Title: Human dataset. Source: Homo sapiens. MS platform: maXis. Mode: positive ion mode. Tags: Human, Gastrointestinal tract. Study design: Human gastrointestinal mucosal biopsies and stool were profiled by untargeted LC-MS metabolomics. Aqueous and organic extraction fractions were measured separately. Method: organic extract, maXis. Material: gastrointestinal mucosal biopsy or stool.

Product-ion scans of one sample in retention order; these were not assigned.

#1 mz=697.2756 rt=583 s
- 659.2277: 100
- 660.2327: 24
- 581.1893: 17
- 637.2474: 11
- 525.1327: 10
- 393.0482: 6
- 582.1929: 5
- 638.2446: 5
- 677.2386: 3
- 526.1366: 3
- 147.1024: 3
- 583.1910: 2
- 639.2539: 1
- 581.2544: 1
- 336.9957: 1
- 678.2361: 1
- 391.1298: 1
- 189.1461: 1
- 394.0581: 1

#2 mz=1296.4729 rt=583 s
- 659.2271: 100
- 660.2308: 31
- 637.2482: 12
- 661.2363: 8
- 638.2519: 7
- 677.2388: 6
- 662.2309: 3
- 541.3799: 3
- 660.0770: 3
- 659.3629: 3
- 628.6644: 3
- 801.5920: 3
- 623.5763: 3
- 589.8851: 2
- 326.0865: 2
- 678.2435: 2
- 383.2024: 2
- 310.0190: 2
- 533.4865: 2
- 609.9227: 2
- 308.9211: 2
- 643.0692: 2

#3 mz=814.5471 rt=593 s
- 184.0725: 100
- 205.1578: 11
- 186.0724: 9
- 185.0727: 7
- 271.1798: 7
- 124.9984: 7
- 378.1509: 7
- 223.1276: 6
- 297.1896: 6
- 345.2140: 6
- 505.3473: 6
- 235.1869: 6
- 256.9045: 6
- 342.3007: 6
- 465.3094: 6
- 629.5463: 6
- 181.0151: 5
- 395.3461: 5
- 419.0535: 5
- 189.1572: 5
- 266.1428: 5
- 255.1850: 5

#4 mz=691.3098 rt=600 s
- 691.3105: 100
- 184.0794: 15
- 540.0152: 10
- 268.0629: 7
- 523.6389: 7
- 232.0698: 6
- 359.1463: 6
- 427.2816: 6
- 125.0323: 6
- 244.0887: 6
- 195.0642: 6
- 233.1430: 6
- 623.7497: 6
- 272.0710: 6
- 306.1731: 6
- 217.1598: 6
- 318.9857: 6
- 291.1622: 5
- 407.9063: 5
- 501.7079: 5
- 512.8646: 5
- 526.9418: 5

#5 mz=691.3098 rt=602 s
- 691.3099: 100
- 184.0713: 11
- 284.8099: 7
- 671.3210: 6
- 180.0831: 6
- 185.0815: 5
- 151.0724: 5
- 245.1925: 5
- 321.2406: 5
- 191.1639: 5
- 337.2647: 5
- 291.2131: 5
- 421.0664: 5
- 272.9637: 5
- 207.0644: 4
- 219.1815: 4
- 259.1750: 4
- 475.2887: 4
- 93.0691: 4
- 266.1235: 4
- 341.0535: 4
- 463.3007: 4

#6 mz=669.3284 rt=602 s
- 622.0247: 100
- 669.3284: 56
- 369.1762: 56
- 613.2665: 50
- 370.1780: 30
- 181.0237: 21
- 282.2807: 20
- 614.2725: 20
- 623.0268: 20
- 557.2086: 20
- 245.0945: 19
- 313.1196: 18
- 301.1498: 17
- 666.4457: 16
- 623.3329: 15
- 203.1785: 15
- 353.1920: 15
- 471.4008: 14
- 300.2926: 14
- 184.0679: 13
- 572.6076: 13
- 227.0531: 13

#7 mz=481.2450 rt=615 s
- 481.2435: 100
- 341.3036: 25
- 425.1733: 19
- 215.0983: 18
- 479.3301: 17
- 310.3247: 13
- 165.0564: 12
- 255.1109: 12
- 356.7433: 12
- 406.3702: 12
- 109.1016: 12
- 213.0131: 11
- 130.8757: 11
- 345.2512: 11
- 237.0533: 11
- 200.9406: 11
- 426.1763: 11
- 121.0657: 10
- 153.9938: 10
- 167.0338: 10
- 240.0590: 10
- 301.8305: 10

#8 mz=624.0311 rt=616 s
- 622.0289: 100
- 540.0048: 15
- 477.9872: 6
- 558.0140: 4
- 393.9705: 3
- 455.9862: 3
- 475.9924: 3
- 413.9749: 2
- 624.0319: 2
- 415.9710: 2
- 331.9514: 2
- 541.0079: 2
- 289.9420: 1
- 457.9812: 1
- 351.9594: 1

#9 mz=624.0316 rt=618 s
- 622.0288: 100
- 540.0038: 14
- 477.9874: 6
- 558.0156: 5
- 475.9916: 4
- 393.9698: 3
- 455.9855: 3
- 624.0317: 3
- 331.9515: 2
- 415.9720: 2
- 413.9760: 2
- 541.0045: 2
- 351.9585: 2
- 290.9263: 1
- 289.9425: 1
- 457.9809: 1
- 559.0151: 1

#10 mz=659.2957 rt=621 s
- 659.2957: 100
- 247.1972: 4
- 583.2699: 4
- 127.1142: 3
- 467.5666: 3
- 639.3304: 3
- 393.2563: 3
- 183.0518: 3
- 500.9719: 3
- 519.2520: 3
- 245.1144: 3
- 213.1035: 3
- 533.6913: 2
- 315.8817: 2
- 327.2626: 2
- 341.3119: 2
- 481.2168: 2
- 137.0590: 2
- 207.2023: 2
- 344.0974: 2
- 619.3646: 2
- 443.2961: 2

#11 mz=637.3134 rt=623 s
- 637.3124: 100
- 353.1721: 97
- 581.2482: 67
- 165.0232: 62
- 582.2532: 46
- 297.1115: 33
- 173.0312: 23
- 229.0825: 18
- 184.0629: 17
- 241.0517: 16
- 337.0078: 15
- 245.0861: 14
- 354.1751: 14
- 173.0715: 13
- 526.2054: 13
- 119.0788: 13
- 149.0866: 12
- 390.0209: 12
- 220.7882: 12
- 525.1869: 12
- 239.0787: 12
- 193.1078: 12

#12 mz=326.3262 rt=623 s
- 326.3273: 100
- 256.2519: 56
- 285.2612: 26
- 257.2577: 20
- 210.8776: 14
- 217.8722: 14
- 233.8893: 14
- 284.2658: 13
- 103.0703: 11
- 252.0525: 11
- 192.8705: 10
- 256.3180: 10
- 142.9952: 10
- 113.0892: 10
- 158.1847: 10
- 144.1289: 9
- 207.1133: 9
- 115.9577: 9
- 201.1805: 9
- 251.8947: 9
- 74.0731: 8
- 174.8831: 8

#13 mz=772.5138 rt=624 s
- 184.0653: 100
- 772.5129: 17
- 293.2016: 10
- 185.0698: 10
- 124.9917: 7
- 109.0961: 5
- 633.4784: 5
- 139.1049: 5
- 121.0547: 5
- 525.8854: 5
- 79.0006: 5
- 490.4472: 5
- 622.9901: 5
- 145.1640: 5
- 88.0532: 4
- 123.0724: 4
- 169.1143: 4
- 116.1300: 4
- 238.0977: 4
- 313.2618: 4
- 368.2408: 4
- 428.1968: 4

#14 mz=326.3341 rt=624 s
- 326.3356: 100
- 256.2581: 35
- 230.8568: 16
- 256.2923: 16
- 215.8866: 11
- 235.8931: 11
- 257.2608: 11
- 233.9198: 10
- 149.0257: 10
- 223.8670: 10
- 149.9749: 10
- 234.8945: 9
- 238.8677: 9
- 140.9971: 9
- 145.0621: 9
- 158.1490: 9
- 160.1366: 9
- 243.8705: 9
- 220.0114: 9
- 107.0818: 8
- 135.1096: 8
- 217.8841: 8

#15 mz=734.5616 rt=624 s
- 554.5006: 100
- 282.2735: 78
- 264.2632: 43
- 572.5096: 30
- 283.2789: 29
- 300.2848: 29
- 573.5180: 26
- 555.5092: 24
- 184.0686: 15
- 265.2526: 15
- 556.5111: 14
- 536.4910: 14
- 301.2914: 14
- 732.4084: 13
- 318.2925: 12
- 537.4921: 11
- 272.2480: 11
- 518.4815: 10
- 252.2561: 10
- 555.5840: 10
- 284.2759: 9
- 338.2184: 9

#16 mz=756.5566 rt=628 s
- 756.5565: 100
- 184.0717: 19
- 237.2124: 5
- 615.4879: 4
- 753.4296: 4
- 131.9740: 4
- 545.9459: 4
- 475.2972: 4
- 568.4860: 4
- 303.2825: 4
- 175.1557: 3
- 256.9875: 3
- 185.0138: 3
- 213.1233: 3
- 127.0720: 3
- 155.0983: 3
- 265.1029: 3
- 617.3618: 3
- 288.0196: 3
- 356.0789: 3
- 754.4055: 3
- 193.1836: 3

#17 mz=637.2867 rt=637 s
- 637.2884: 100
- 449.1346: 30
- 581.2269: 12
- 450.1389: 7
- 184.0675: 7
- 239.0377: 6
- 271.1988: 4
- 147.1125: 4
- 215.1342: 4
- 369.1719: 4
- 393.0740: 4
- 582.2245: 3
- 283.1003: 3
- 287.1297: 3
- 449.2287: 3
- 241.1903: 3
- 351.1594: 3
- 360.2121: 3
- 581.3072: 3
- 287.1768: 3
- 331.8394: 3
- 293.0134: 3

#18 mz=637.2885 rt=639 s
- 637.2880: 100
- 449.1365: 37
- 581.2261: 10
- 147.1135: 7
- 450.1417: 6
- 582.2285: 6
- 283.1034: 4
- 525.1669: 3
- 369.1758: 3
- 313.1147: 3
- 287.1253: 3
- 162.9044: 2
- 227.0407: 2
- 449.2013: 2
- 239.0408: 2
- 583.2242: 2
- 431.1230: 2
- 184.0691: 2
- 271.2007: 2
- 213.0593: 2
- 119.0852: 2
- 393.0828: 2

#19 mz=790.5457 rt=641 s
- 184.0712: 100
- 605.5397: 26
- 606.5383: 18
- 185.0749: 10
- 607.5903: 8
- 603.5162: 8
- 124.9989: 8
- 109.1017: 7
- 259.7683: 7
- 607.5513: 7
- 313.2296: 7
- 558.0181: 7
- 183.2164: 7
- 689.3246: 7
- 569.2162: 6
- 349.1781: 6
- 679.2009: 6
- 477.3105: 6
- 247.2427: 6
- 164.1496: 6
- 265.2482: 6
- 601.6193: 6

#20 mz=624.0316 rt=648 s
- 622.0284: 100
- 540.0048: 10
- 477.9868: 6
- 558.0143: 4
- 475.9927: 3
- 624.0322: 3
- 393.9696: 3
- 455.9872: 2
- 541.0043: 2
- 331.9508: 2
- 415.9699: 2
- 413.9758: 2
- 351.9587: 1
- 457.9824: 1
- 289.9423: 1

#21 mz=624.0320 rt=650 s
- 622.0285: 100
- 540.0049: 12
- 477.9890: 5
- 558.0142: 4
- 393.9689: 3
- 475.9917: 3
- 624.0321: 2
- 455.9874: 2
- 413.9748: 2
- 415.9715: 2
- 541.0071: 2
- 351.9597: 1
- 331.9525: 1
- 289.9411: 1
- 457.9829: 1
- 291.9370: 1

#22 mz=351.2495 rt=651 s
- 264.2677: 100
- 184.0718: 93
- 265.2700: 32
- 125.0005: 30
- 185.0749: 12
- 98.9835: 11
- 137.0643: 9
- 188.0355: 8
- 123.1149: 8
- 96.0789: 8
- 104.1055: 7
- 221.0897: 7
- 166.0565: 7
- 60.9908: 7
- 166.1000: 7
- 182.0598: 7
- 303.9269: 7
- 113.0050: 7
- 132.0997: 7
- 122.9716: 7
- 174.9849: 6
- 161.1294: 6

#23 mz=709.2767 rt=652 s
- 184.0718: 100
- 185.0735: 37
- 709.2738: 23
- 124.9966: 15
- 359.1982: 14
- 497.6823: 13
- 186.0758: 12
- 175.0007: 11
- 392.2264: 10
- 707.4245: 10
- 185.1546: 10
- 324.9888: 10
- 133.0748: 9
- 351.2617: 9
- 175.1138: 9
- 186.1811: 9
- 516.0704: 9
- 471.9924: 9
- 577.1688: 9
- 99.0830: 8
- 147.1139: 8
- 530.9101: 8

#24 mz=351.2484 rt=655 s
- 184.0733: 100
- 264.2660: 58
- 125.0008: 28
- 265.2719: 24
- 230.1381: 17
- 185.0789: 13
- 201.1632: 12
- 77.0462: 12
- 95.0839: 11
- 149.0879: 11
- 195.1254: 11
- 320.8632: 11
- 180.9913: 10
- 289.8106: 9
- 304.2563: 9
- 143.0034: 9
- 245.0587: 9
- 308.3335: 9
- 191.8902: 9
- 231.1503: 9
- 231.1200: 9
- 166.0693: 8

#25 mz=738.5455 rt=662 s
- 738.5460: 100
- 184.0716: 18
- 105.0711: 4
- 484.3279: 3
- 598.4986: 3
- 669.3638: 3
- 565.2493: 3
- 577.2930: 3
- 237.1513: 3
- 624.6290: 3
- 285.2737: 3
- 355.1833: 3
- 463.1083: 3
- 133.0611: 3
- 321.1658: 3
- 487.1931: 3
- 736.5367: 3
- 137.0546: 3
- 204.0819: 3
- 264.2720: 3
- 456.2681: 3
- 599.4908: 3

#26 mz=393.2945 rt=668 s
- 149.0219: 100
- 150.0255: 27
- 189.0006: 14
- 158.9944: 12
- 349.1848: 12
- 309.9865: 11
- 327.3725: 11
- 173.0081: 11
- 393.2997: 10
- 229.0817: 10
- 98.9367: 9
- 181.0554: 9
- 116.9788: 9
- 167.0358: 9
- 185.0112: 9
- 137.0946: 8
- 206.1559: 8
- 225.0411: 8
- 174.9911: 8
- 186.0147: 8
- 199.0004: 8
- 207.0702: 8

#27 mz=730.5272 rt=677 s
- 184.0711: 100
- 185.0718: 11
- 730.5287: 10
- 234.1225: 4
- 183.8032: 3
- 339.2874: 3
- 176.9981: 3
- 304.0978: 3
- 320.0634: 3
- 275.1926: 3
- 201.1589: 3
- 427.2242: 3
- 104.1006: 3
- 146.9753: 3
- 252.1143: 3
- 580.1287: 3
- 115.0779: 3
- 209.1820: 3
- 135.0807: 3
- 367.3150: 3
- 635.5710: 3
- 55.9662: 3

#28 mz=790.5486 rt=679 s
- 184.0700: 100
- 605.5427: 85
- 648.5052: 37
- 606.5483: 34
- 647.4933: 17
- 603.5302: 16
- 265.2482: 15
- 124.0398: 15
- 607.5513: 14
- 385.2615: 13
- 145.1041: 12
- 193.1268: 12
- 605.6064: 11
- 292.3008: 11
- 649.6616: 11
- 396.3598: 10
- 227.1345: 10
- 242.7936: 10
- 203.1004: 10
- 126.0558: 9
- 371.0159: 9
- 617.5006: 9

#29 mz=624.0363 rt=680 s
- 622.0332: 100
- 540.0084: 13
- 477.9913: 5
- 558.0184: 4
- 393.9712: 3
- 475.9946: 3
- 455.9886: 3
- 413.9777: 2
- 624.0369: 2
- 415.9726: 2
- 541.0116: 2
- 331.9533: 2
- 289.9432: 1
- 351.9609: 1
- 395.9648: 1
- 478.9892: 1

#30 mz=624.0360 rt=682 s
- 622.0333: 100
- 540.0081: 15
- 477.9906: 7
- 558.0198: 5
- 393.9734: 4
- 475.9933: 4
- 455.9879: 3
- 413.9789: 3
- 624.0375: 3
- 415.9748: 2
- 541.0092: 2
- 331.9541: 2
- 351.9601: 2
- 289.9432: 1
- 290.9267: 1
- 353.9568: 1
- 287.9475: 1
- 269.9379: 1
- 457.9851: 1

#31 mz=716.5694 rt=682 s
- 264.2690: 100
- 538.5210: 76
- 184.0737: 76
- 518.4958: 26
- 266.2838: 25
- 284.2929: 24
- 556.5305: 21
- 265.2737: 20
- 252.2684: 19
- 282.2776: 18
- 536.5070: 18
- 272.2607: 17
- 520.5068: 16
- 539.5220: 15
- 109.1024: 12
- 519.5031: 12
- 698.5692: 10
- 573.4901: 10
- 124.9977: 9
- 506.4965: 8
- 283.2836: 7
- 135.1137: 7

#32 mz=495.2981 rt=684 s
- 495.2981: 100
- 184.0704: 24
- 313.1408: 13
- 125.0079: 10
- 357.7014: 9
- 191.0787: 9
- 405.7254: 9
- 447.0294: 9
- 241.9661: 8
- 258.9159: 8
- 354.1612: 8
- 186.8870: 8
- 243.9149: 8
- 366.6820: 8
- 170.9460: 8
- 255.9562: 8
- 454.1984: 8
- 194.9310: 7
- 241.0487: 7
- 104.1060: 7
- 144.0751: 7
- 326.9734: 7

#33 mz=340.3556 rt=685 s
- 340.3549: 100
- 144.1345: 11
- 130.1204: 7
- 217.8855: 6
- 153.1685: 5
- 270.2739: 5
- 116.1054: 5
- 265.2000: 5
- 116.9608: 5
- 131.1236: 5
- 134.0971: 5
- 197.0988: 4
- 256.2614: 4
- 198.1831: 4
- 187.1804: 4
- 254.1529: 4
- 301.2159: 4
- 282.8646: 4
- 233.8962: 4
- 325.1748: 4
- 184.8939: 4
- 267.1751: 4

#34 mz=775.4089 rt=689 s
- 184.0692: 100
- 204.0844: 88
- 186.0734: 75
- 138.0523: 70
- 168.0649: 50
- 278.9987: 41
- 422.0584: 38
- 638.6025: 35
- 218.9693: 31
- 300.2864: 30
- 282.2790: 29
- 356.3423: 27
- 399.0415: 25
- 261.9949: 24
- 366.1330: 21
- 340.2921: 21
- 297.0087: 20
- 381.0315: 20
- 260.0026: 19
- 205.0878: 18
- 586.0928: 18
- 512.1985: 17

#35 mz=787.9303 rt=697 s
- 184.0721: 100
- 204.0852: 65
- 605.5457: 49
- 278.9990: 45
- 138.0533: 34
- 168.0623: 32
- 606.5454: 18
- 339.2844: 18
- 424.0479: 16
- 381.0266: 15
- 422.0611: 14
- 665.6304: 13
- 278.0166: 12
- 280.9933: 12
- 282.2763: 12
- 352.2884: 12
- 186.0758: 11
- 261.9922: 11
- 265.2536: 11
- 283.2742: 11
- 320.7632: 11
- 185.0690: 10

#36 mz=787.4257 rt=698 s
- 184.0713: 100
- 204.0866: 34
- 605.5452: 25
- 422.0596: 22
- 186.0747: 17
- 381.0328: 17
- 185.0772: 16
- 279.0069: 13
- 168.0595: 12
- 282.2773: 10
- 264.2643: 10
- 367.1419: 10
- 264.0037: 9
- 339.2860: 9
- 603.5356: 9
- 514.1077: 8
- 110.1035: 8
- 665.6503: 8
- 383.0917: 8
- 606.6028: 8
- 97.1005: 8
- 646.5979: 8

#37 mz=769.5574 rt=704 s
- 184.0734: 100
- 625.5118: 15
- 624.5101: 11
- 185.0741: 9
- 626.5239: 7
- 124.9995: 5
- 97.0657: 4
- 385.2753: 4
- 769.5493: 4
- 145.1109: 3
- 237.1523: 3
- 127.0749: 3
- 235.9111: 3
- 163.1550: 3
- 766.5541: 3
- 133.1016: 3
- 336.1027: 3
- 355.2784: 3
- 512.2054: 3
- 95.0823: 3
- 437.2634: 3
- 104.1100: 3

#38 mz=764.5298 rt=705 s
- 623.5089: 100
- 624.5121: 48
- 184.0744: 17
- 625.5129: 12
- 385.2774: 8
- 119.0864: 7
- 239.2370: 7
- 354.2808: 6
- 131.0860: 6
- 313.2763: 6
- 123.1169: 4
- 201.1648: 4
- 117.0710: 4
- 107.0858: 4
- 141.0689: 4
- 145.1025: 4
- 105.0715: 4
- 95.0855: 3
- 133.0989: 3
- 109.1033: 3
- 199.1461: 3
- 355.2830: 3

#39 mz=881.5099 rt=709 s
- 283.0173: 100
- 184.0728: 35
- 881.5115: 23
- 599.5020: 15
- 313.2700: 13
- 239.2374: 12
- 621.4788: 11
- 284.0193: 11
- 600.5029: 9
- 502.3246: 7
- 622.4824: 7
- 305.9809: 6
- 415.2228: 6
- 295.9473: 6
- 362.1815: 6
- 695.4661: 5
- 227.2039: 5
- 222.0844: 5
- 339.2169: 5
- 265.0032: 5
- 210.9468: 5
- 147.1163: 5

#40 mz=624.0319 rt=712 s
- 622.0281: 100
- 540.0045: 16
- 477.9871: 6
- 558.0147: 6
- 393.9698: 5
- 475.9907: 4
- 624.0319: 3
- 455.9854: 3
- 413.9752: 3
- 331.9521: 3
- 541.0070: 3
- 415.9728: 3
- 351.9586: 2
- 289.9427: 2
- 457.9821: 2
- 478.9893: 1
- 269.9344: 1
- 287.9467: 1
- 125.9909: 1

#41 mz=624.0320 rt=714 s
- 622.0283: 100
- 540.0040: 13
- 477.9883: 5
- 393.9690: 4
- 558.0156: 4
- 475.9919: 3
- 624.0311: 3
- 455.9854: 2
- 413.9757: 2
- 541.0050: 2
- 331.9523: 2
- 351.9599: 2
- 415.9698: 2
- 289.9425: 1

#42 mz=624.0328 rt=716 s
- 622.0291: 100
- 540.0045: 11
- 477.9886: 5
- 558.0153: 4
- 393.9683: 4
- 624.0314: 3
- 475.9917: 3
- 455.9853: 2
- 415.9713: 2
- 413.9756: 2
- 541.0095: 2
- 289.9435: 1
- 331.9505: 1
- 351.9587: 1
- 290.9259: 1
- 457.9814: 1

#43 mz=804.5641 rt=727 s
- 184.0759: 100
- 621.4957: 79
- 804.5627: 51
- 146.9835: 44
- 745.4891: 38
- 622.4979: 32
- 746.4920: 23
- 599.5132: 14
- 313.2780: 9
- 747.4920: 8
- 600.5145: 7
- 623.4980: 7
- 185.0793: 5
- 489.2454: 3
- 314.2823: 3
- 239.2412: 3
- 548.3127: 3
- 624.5044: 2
- 164.9937: 2
- 526.3297: 2
- 125.0037: 2
- 621.6006: 2

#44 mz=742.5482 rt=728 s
- 601.5259: 100
- 602.5339: 29
- 184.0745: 25
- 599.5131: 24
- 603.5330: 14
- 313.2793: 14
- 600.5145: 12
- 265.2563: 10
- 263.2406: 7
- 135.1195: 5
- 133.1030: 5
- 105.0712: 5
- 109.1049: 5
- 122.1047: 5
- 306.2838: 5
- 149.1336: 4
- 161.1309: 4
- 307.2855: 4
- 314.2852: 4
- 203.1850: 4
- 124.1205: 4
- 292.9205: 4

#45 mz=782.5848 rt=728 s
- 184.0780: 100
- 185.0790: 13
- 782.5823: 12
- 125.0014: 5
- 186.0805: 2

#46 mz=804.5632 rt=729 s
- 621.4941: 100
- 146.9834: 77
- 804.5635: 75
- 745.4877: 63
- 622.4969: 44
- 184.0755: 43
- 746.4926: 27
- 599.5094: 22
- 313.2784: 16
- 623.4998: 9
- 600.5159: 9
- 747.4920: 8
- 489.2428: 6
- 203.1810: 5
- 239.2394: 4
- 147.9871: 3
- 441.2426: 3
- 478.3335: 3
- 95.0862: 2
- 314.2810: 2
- 123.1189: 2
- 548.3196: 2

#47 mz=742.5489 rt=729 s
- 601.5264: 100
- 602.5293: 38
- 184.0755: 21
- 313.2786: 14
- 599.5101: 10
- 339.2961: 7
- 603.5328: 6
- 263.2392: 6
- 600.5138: 6
- 239.2405: 6
- 337.2796: 5
- 95.0894: 5
- 191.1837: 4
- 161.1335: 4
- 111.0817: 4
- 121.1027: 4
- 308.2931: 4
- 185.0776: 4
- 319.2640: 4
- 105.0729: 4
- 306.2836: 4
- 133.1030: 4

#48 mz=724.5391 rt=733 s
- 361.2797: 100
- 362.2816: 36
- 364.2652: 30
- 203.1829: 17
- 279.2719: 15
- 583.5170: 12
- 266.2861: 12
- 269.2302: 10
- 159.1192: 9
- 135.1177: 8
- 438.3058: 8
- 133.1024: 8
- 584.5170: 7
- 149.1349: 7
- 121.1034: 7
- 420.2819: 7
- 97.0659: 6
- 145.1029: 6
- 187.1473: 6
- 365.2681: 6
- 129.0536: 6
- 105.0703: 6

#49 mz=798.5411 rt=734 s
- 184.0756: 100
- 478.3365: 80
- 162.9591: 67
- 502.3384: 47
- 737.4612: 44
- 526.3350: 36
- 599.5098: 28
- 796.5351: 26
- 575.5164: 24
- 496.2353: 19
- 479.3405: 19
- 361.2741: 19
- 124.9997: 18
- 514.2557: 18
- 186.0807: 17
- 185.0779: 15
- 363.9924: 14
- 527.3458: 13
- 263.2407: 13
- 503.3407: 12
- 163.0168: 12
- 739.4498: 12

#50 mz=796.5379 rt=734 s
- 184.0767: 100
- 478.3344: 22
- 526.3355: 20
- 146.9844: 19
- 502.3390: 12
- 738.4679: 12
- 796.5421: 12
- 495.4144: 12
- 737.4648: 11
- 575.5143: 10
- 162.9562: 9
- 780.5521: 8
- 496.4170: 8
- 263.2372: 7
- 647.5022: 7
- 217.1730: 7
- 576.5277: 7
- 753.4924: 7
- 496.2496: 7
- 621.4872: 7
- 739.4637: 6
- 479.3453: 6

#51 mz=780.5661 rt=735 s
- 184.0768: 100
- 146.9840: 30
- 780.5662: 18
- 597.4957: 17
- 721.4902: 12
- 575.5135: 8
- 598.4978: 6
- 722.4929: 6
- 185.0789: 4
- 576.5150: 3
- 125.0014: 2
- 599.5031: 1
- 723.4981: 1
- 465.2447: 1

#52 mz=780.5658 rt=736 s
- 184.0764: 100
- 146.9841: 38
- 597.4960: 23
- 780.5646: 23
- 721.4913: 17
- 575.5124: 12
- 598.4980: 11
- 722.4926: 8
- 576.5159: 4
- 185.0789: 4
- 599.4988: 3
- 465.2447: 2
- 723.4948: 2
- 577.5170: 1

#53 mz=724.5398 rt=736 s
- 361.2794: 100
- 364.2664: 30
- 362.2824: 24
- 266.2874: 18
- 279.2709: 17
- 203.1823: 12
- 583.5170: 10
- 119.0875: 9
- 121.1029: 8
- 365.2708: 7
- 105.0712: 6
- 175.1506: 6
- 129.0573: 6
- 157.1021: 6
- 184.0785: 6
- 133.1032: 5
- 269.2330: 5
- 109.1021: 5
- 330.2827: 5
- 131.0866: 5
- 584.5154: 4
- 287.2366: 4

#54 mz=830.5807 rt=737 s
- 647.5109: 100
- 184.0755: 71
- 771.5036: 63
- 830.5807: 60
- 146.9847: 45
- 648.5157: 32
- 772.5112: 19
- 649.5209: 10
- 185.0787: 9
- 203.1815: 9
- 95.0863: 9
- 489.2410: 9
- 625.5304: 9
- 548.3144: 9
- 269.2268: 8
- 773.5192: 8
- 121.1053: 7
- 265.2497: 7
- 771.6037: 7
- 502.3416: 7
- 626.5265: 6
- 98.9861: 6

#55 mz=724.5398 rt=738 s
- 361.2790: 100
- 364.2667: 29
- 362.2822: 29
- 279.2715: 20
- 203.1819: 16
- 269.2288: 16
- 583.5151: 13
- 266.2885: 11
- 330.2827: 7
- 131.0862: 7
- 119.0875: 6
- 121.1032: 6
- 105.0718: 6
- 129.0572: 6
- 147.1183: 6
- 280.2737: 5
- 135.1179: 5
- 363.2859: 5
- 365.2690: 5
- 107.0846: 5
- 175.1493: 5
- 184.0756: 4

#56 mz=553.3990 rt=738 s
- 313.1845: 100
- 553.3985: 46
- 314.1871: 19
- 263.2029: 12
- 264.2714: 6
- 538.5274: 5
- 315.1899: 5
- 256.2655: 3
- 264.2078: 3
- 300.2912: 3
- 265.2798: 2
- 312.1848: 2
- 293.1487: 2
- 318.3087: 2
- 521.5179: 2
- 191.0027: 2
- 193.1681: 2
- 520.5262: 2
- 550.6458: 2
- 367.7595: 2
- 78.0805: 2
- 221.7476: 2

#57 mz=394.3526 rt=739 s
- 394.3531: 100
- 134.0980: 17
- 323.2636: 4
- 322.2579: 4
- 135.1021: 2
- 177.0097: 1
- 119.0707: 1
- 324.2683: 1
- 256.2665: 1
- 273.1036: 1
- 159.0350: 1
- 242.2461: 1
- 284.2896: 1
- 171.0013: 1
- 133.9962: 1
- 313.2067: 1
- 377.9963: 1
- 380.2411: 1
- 213.9380: 1
- 225.2513: 1
- 392.2064: 1
- 156.9861: 1

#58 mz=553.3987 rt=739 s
- 313.1856: 100
- 553.3992: 42
- 314.1895: 18
- 538.5266: 10
- 282.2838: 9
- 263.2008: 8
- 300.2928: 7
- 315.1848: 6
- 256.2699: 5
- 312.1786: 5
- 264.2718: 4
- 318.3019: 3
- 520.5127: 2
- 252.2725: 2
- 314.2348: 2
- 183.0652: 2
- 111.1197: 2
- 97.1044: 2
- 265.1601: 2
- 551.3627: 2
- 313.8332: 2
- 345.8270: 2

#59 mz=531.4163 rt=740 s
- 105.0019: 100
- 177.0266: 14
- 123.0130: 10
- 345.2181: 9
- 241.2139: 9
- 106.0068: 7
- 64.9908: 7
- 195.0403: 7
- 111.1239: 6
- 274.1921: 6
- 529.4253: 6
- 363.2410: 6
- 200.1592: 5
- 163.0153: 5
- 127.1471: 5
- 175.0777: 5
- 450.2885: 5
- 115.0235: 5
- 149.0956: 5
- 169.1969: 5
- 185.1447: 5
- 187.0265: 5

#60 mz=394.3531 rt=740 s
- 394.3531: 100
- 134.0981: 19
- 323.2653: 4
- 322.2549: 4
- 135.1017: 3
- 281.2136: 2
- 325.2660: 1
- 189.0058: 1
- 324.2759: 1
- 209.0871: 1
- 337.3114: 1
- 231.1366: 1
- 392.8292: 1
- 132.0087: 1
- 167.0088: 1
- 167.1090: 1
- 189.0791: 1
- 118.9818: 1
- 137.0647: 1
- 338.3417: 1
- 322.9593: 1
- 174.9883: 1

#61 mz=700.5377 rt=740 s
- 337.2788: 100
- 338.2824: 30
- 364.2691: 15
- 279.2744: 13
- 559.5187: 9
- 266.2864: 8
- 306.2809: 7
- 263.2409: 6
- 365.2733: 6
- 133.1013: 6
- 147.1203: 5
- 137.1339: 5
- 119.0888: 5
- 264.2674: 5
- 125.0992: 5
- 135.1176: 5
- 194.1917: 4
- 438.3040: 4
- 137.1531: 4
- 97.0692: 4
- 281.2856: 4
- 280.2803: 4

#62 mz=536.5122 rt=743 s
- 262.2563: 100
- 280.2668: 18
- 263.2603: 18
- 250.2564: 12
- 264.2693: 6
- 281.2726: 5
- 518.5007: 3
- 265.2715: 2
- 500.4932: 2
- 519.4970: 2
- 251.2621: 2
- 107.0859: 1
- 256.2643: 1
- 488.4891: 1
- 282.2834: 1

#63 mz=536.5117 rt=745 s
- 262.2561: 100
- 264.2729: 20
- 250.2572: 18
- 263.2595: 13
- 280.2685: 9
- 265.2757: 8
- 518.5087: 4
- 281.2672: 4
- 502.4971: 4
- 282.2847: 4
- 125.1525: 3
- 236.2434: 3
- 388.9692: 3
- 109.1077: 3
- 97.1063: 3
- 501.5039: 3
- 252.2735: 3
- 92.9003: 3
- 256.2703: 3
- 478.3413: 3
- 488.4910: 3
- 123.1194: 3
